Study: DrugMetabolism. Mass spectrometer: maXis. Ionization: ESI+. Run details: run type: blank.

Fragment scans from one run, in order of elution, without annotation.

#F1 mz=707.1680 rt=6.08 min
87.039 <26> 267.114 <27> 269.197 <27> 280.154 <28> 337.099 <54> 337.126 <35> 357.064 <72> 365.137 <999> 366.138 <479> 367.134 <46> 368.134 <33> 372.108 <59> 373.091 <34> 430.098 <27> 431.086 <29> 432.095 <58> 445.137 <29> 707.163 <641>

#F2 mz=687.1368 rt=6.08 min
117.087 <188> 225.040 <98> 244.165 <115> 273.695 <95> 299.076 <115> 337.106 <144> 338.105 <132> 355.069 <305> 356.064 <132> 359.033 <173> 445.113 <122> 447.119 <98> 447.285 <166> 667.788 <103> 679.452 <164> 683.443 <112> 685.435 <132> 687.139 <999>

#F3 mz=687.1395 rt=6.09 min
175.127 <106> 206.137 <60> 223.061 <60> 227.808 <63> 233.171 <75> 291.223 <49> 337.108 <148> 342.723 <52> 355.068 <80> 371.096 <67> 389.255 <49> 445.106 <49> 465.284 <63> 666.646 <52> 684.625 <100> 685.165 <48> 685.427 <159> 687.140 <999>

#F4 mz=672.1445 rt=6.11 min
81.026 <217> 101.090 <487> 108.083 <574> 115.072 <590> 117.087 <779> 137.105 <509> 166.125 <292> 175.132 <626> 195.147 <363> 215.149 <276> 224.170 <208> 233.173 <308> 235.161 <289> 291.217 <221> 447.292 <246> 561.358 <221> 668.454 <999> 668.794 <619>

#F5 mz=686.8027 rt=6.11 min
87.037 <52> 108.081 <49> 117.089 <73> 149.064 <53> 175.133 <88> 185.114 <83> 203.094 <47> 224.093 <53> 256.167 <59> 337.102 <76> 365.147 <77> 380.749 <49> 436.752 <50> 496.337 <77> 526.850 <50> 670.665 <49> 679.452 <55> 686.801 <999>

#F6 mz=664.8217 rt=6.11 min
87.041 <226> 108.082 <574> 115.072 <492> 117.088 <999> 118.091 <296> 137.105 <540> 157.116 <222> 175.133 <840> 233.173 <211> 244.165 <192> 262.195 <307> 291.217 <355> 311.213 <215> 337.099 <244> 409.770 <233> 438.277 <189> 483.359 <222> 607.385 <211>

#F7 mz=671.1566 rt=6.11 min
87.040 <68> 99.076 <69> 108.082 <178> 117.082 <100> 157.119 <64> 166.125 <87> 175.131 <144> 195.148 <159> 215.151 <112> 224.178 <66> 235.155 <65> 447.293 <93> 503.327 <73> 667.456 <556> 667.794 <999> 668.122 <705> 668.457 <425> 668.789 <107>

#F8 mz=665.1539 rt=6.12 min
87.039 <397> 99.076 <454> 108.081 <673> 115.074 <307> 117.088 <999> 137.101 <287> 157.122 <423> 166.125 <644> 175.131 <931> 186.123 <213> 204.151 <292> 233.172 <795> 291.216 <267> 325.225 <213> 337.104 <272> 365.142 <241> 367.275 <190> 495.256 <267>

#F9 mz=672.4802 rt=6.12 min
99.077 <421> 108.083 <999> 115.070 <268> 117.087 <406> 137.108 <320> 157.119 <170> 175.126 <296> 186.122 <141> 215.156 <205> 233.177 <339> 244.160 <155> 291.236 <136> 331.226 <175> 337.106 <136> 365.133 <131> 445.277 <198> 448.298 <175> 619.408 <134>

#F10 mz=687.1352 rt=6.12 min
117.081 <76> 137.102 <81> 194.146 <62> 204.150 <57> 215.153 <57> 231.794 <55> 269.267 <54> 291.220 <67> 334.223 <54> 343.893 <58> 395.195 <57> 438.292 <114> 621.430 <75> 651.244 <57> 684.464 <54> 685.170 <52> 685.442 <71> 687.139 <999>

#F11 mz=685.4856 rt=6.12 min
117.085 <999> 139.028 <306> 166.124 <306> 175.133 <418> 233.174 <367> 247.832 <449> 286.001 <306> 287.192 <336> 311.728 <449> 337.103 <316> 344.224 <306> 365.155 <326> 367.143 <662> 408.791 <357> 409.270 <326> 553.869 <520> 670.187 <398> 683.750 <306>

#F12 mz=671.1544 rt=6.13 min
99.077 <128> 108.081 <253> 117.088 <198> 137.103 <178> 166.128 <221> 175.130 <277> 195.147 <131> 195.802 <251> 204.155 <144> 215.146 <122> 224.172 <162> 233.174 <147> 445.274 <135> 667.449 <710> 667.789 <981> 668.124 <999> 668.455 <311> 668.791 <244>

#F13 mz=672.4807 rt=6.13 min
81.026 <436> 99.076 <357> 108.083 <662> 115.074 <343> 117.087 <999> 137.102 <477> 157.120 <429> 166.126 <765> 175.131 <869> 186.122 <312> 195.145 <570> 195.804 <474> 206.135 <409> 233.173 <855> 244.165 <371> 273.187 <309> 447.295 <443> 668.795 <336>

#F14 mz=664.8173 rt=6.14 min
99.074 <331> 101.092 <242> 108.080 <290> 115.071 <381> 117.087 <946> 137.103 <239> 157.122 <131> 175.131 <999> 195.143 <142> 203.093 <161> 233.171 <601> 264.262 <159> 268.179 <147> 283.281 <134> 291.215 <234> 349.258 <290> 365.137 <167> 447.295 <131>

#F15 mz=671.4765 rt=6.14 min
108.082 <561> 117.088 <815> 137.101 <278> 157.123 <172> 175.132 <626> 186.122 <278> 195.146 <166> 195.803 <253> 215.146 <286> 233.169 <257> 337.237 <164> 447.298 <166> 505.326 <178> 667.783 <999> 668.132 <528> 668.459 <574> 668.789 <218> 669.453 <193>

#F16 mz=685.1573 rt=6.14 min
173.976 <450> 204.154 <799> 232.110 <999> 233.187 <537> 247.045 <599> 262.209 <437> 286.862 <450> 321.129 <425> 337.107 <799> 338.107 <524> 339.104 <524> 351.232 <462> 366.141 <799> 367.140 <537> 408.261 <475> 623.629 <575> 668.459 <787> 681.466 <587>

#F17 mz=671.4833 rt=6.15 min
99.077 <300> 108.082 <695> 115.069 <251> 117.090 <430> 137.104 <718> 157.122 <428> 166.123 <181> 175.132 <634> 186.124 <283> 195.803 <567> 215.150 <374> 233.174 <500> 505.329 <297> 667.459 <181> 667.788 <602> 668.122 <999> 668.463 <462> 668.799 <205>

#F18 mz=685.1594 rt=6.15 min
99.076 <999> 117.086 <619> 118.090 <609> 137.104 <340> 175.133 <470> 204.151 <350> 215.143 <559> 232.795 <380> 233.169 <420> 234.172 <390> 292.226 <460> 337.107 <929> 339.134 <340> 366.139 <480> 378.224 <430> 467.812 <410> 668.747 <390> 679.477 <370>

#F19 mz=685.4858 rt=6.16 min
101.091 <321> 117.088 <999> 157.122 <280> 175.135 <617> 177.117 <250> 195.144 <301> 213.118 <443> 231.054 <204> 233.172 <285> 274.195 <229> 291.215 <311> 337.103 <270> 345.150 <194> 367.142 <250> 379.238 <240> 380.750 <265> 667.810 <199> 679.453 <245>

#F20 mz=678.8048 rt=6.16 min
81.026 <32> 157.101 <31> 175.131 <35> 244.171 <35> 247.829 <49> 337.104 <446> 338.107 <136> 365.136 <999> 366.140 <285> 380.244 <36> 409.268 <42> 438.286 <30> 438.785 <38> 496.837 <38> 526.348 <34> 553.368 <33> 676.784 <44> 677.119 <92>

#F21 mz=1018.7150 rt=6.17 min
117.088 <44> 186.125 <41> 194.993 <39> 254.054 <46> 292.219 <42> 351.212 <39> 365.136 <44> 379.729 <42> 624.504 <42> 679.458 <58> 796.569 <41> 919.300 <57> 990.206 <46> 1011.019 <44> 1012.657 <48> 1016.225 <62> 1016.730 <127> 1018.703 <999>

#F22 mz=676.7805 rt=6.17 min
117.091 <20> 175.127 <18> 233.179 <16> 244.163 <26> 255.152 <17> 337.106 <444> 338.109 <49> 351.224 <39> 365.137 <999> 366.141 <119> 389.252 <20> 438.289 <45> 457.303 <17> 496.332 <30> 525.356 <24> 561.347 <20> 583.394 <22> 676.785 <35>

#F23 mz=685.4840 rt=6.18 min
99.076 <335> 108.081 <433> 117.085 <782> 157.122 <349> 175.131 <999> 186.123 <398> 233.175 <349> 247.831 <566> 291.220 <335> 337.104 <734> 338.107 <335> 339.106 <482> 366.139 <503> 368.154 <363> 631.528 <328> 644.161 <391> 677.435 <342> 682.613 <461>

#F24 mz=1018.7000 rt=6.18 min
157.105 <33> 186.111 <33> 244.168 <51> 299.064 <34> 302.715 <30> 337.103 <59> 370.772 <38> 389.271 <29> 428.313 <29> 455.697 <36> 505.344 <38> 564.378 <39> 909.619 <34> 1003.495 <30> 1015.757 <48> 1016.223 <75> 1016.728 <80> 1018.702 <999>

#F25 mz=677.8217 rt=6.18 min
115.071 <25> 157.101 <22> 175.132 <23> 244.167 <20> 247.839 <25> 248.157 <24> 273.186 <39> 337.103 <513> 338.110 <102> 365.136 <999> 366.140 <223> 367.149 <24> 380.252 <25> 409.776 <27> 438.785 <23> 447.295 <33> 467.304 <42> 525.357 <31>

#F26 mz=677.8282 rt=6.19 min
99.075 <34> 215.143 <34> 233.174 <40> 247.828 <50> 248.166 <25> 337.105 <433> 338.108 <112> 365.136 <999> 366.140 <160> 389.254 <29> 409.268 <50> 438.289 <51> 438.786 <26> 447.294 <32> 467.313 <31> 505.329 <29> 525.850 <30> 554.870 <27>

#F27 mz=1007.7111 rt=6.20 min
115.071 <205> 117.088 <222> 175.132 <413> 177.113 <208> 186.127 <242> 215.140 <208> 233.171 <361> 244.157 <314> 273.183 <413> 302.206 <266> 365.123 <218> 389.266 <470> 680.453 <276> 737.505 <314> 795.541 <365> 1003.679 <528> 1004.191 <999> 1004.683 <559>

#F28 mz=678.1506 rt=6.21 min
99.077 <34> 101.091 <34> 117.087 <36> 175.129 <42> 186.122 <50> 247.825 <51> 267.175 <42> 273.185 <39> 337.105 <480> 338.108 <85> 365.136 <999> 366.138 <130> 380.245 <57> 409.263 <46> 409.769 <36> 438.289 <34> 496.332 <36> 496.838 <36>

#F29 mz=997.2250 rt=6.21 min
99.078 <188> 101.092 <147> 108.081 <220> 115.071 <220> 117.088 <578> 137.103 <290> 157.120 <361> 159.136 <274> 166.125 <214> 175.131 <999> 200.121 <147> 213.152 <150> 224.169 <214> 233.173 <393> 262.197 <297> 291.217 <249> 337.104 <160> 367.275 <153>

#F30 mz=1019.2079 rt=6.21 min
115.073 <27> 157.099 <20> 157.128 <18> 187.080 <23> 215.143 <23> 273.192 <19> 348.201 <19> 387.243 <18> 795.542 <46> 853.613 <24> 974.685 <23> 1007.800 <24> 1010.925 <21> 1016.255 <38> 1016.748 <64> 1017.239 <44> 1017.689 <78> 1019.209 <999>
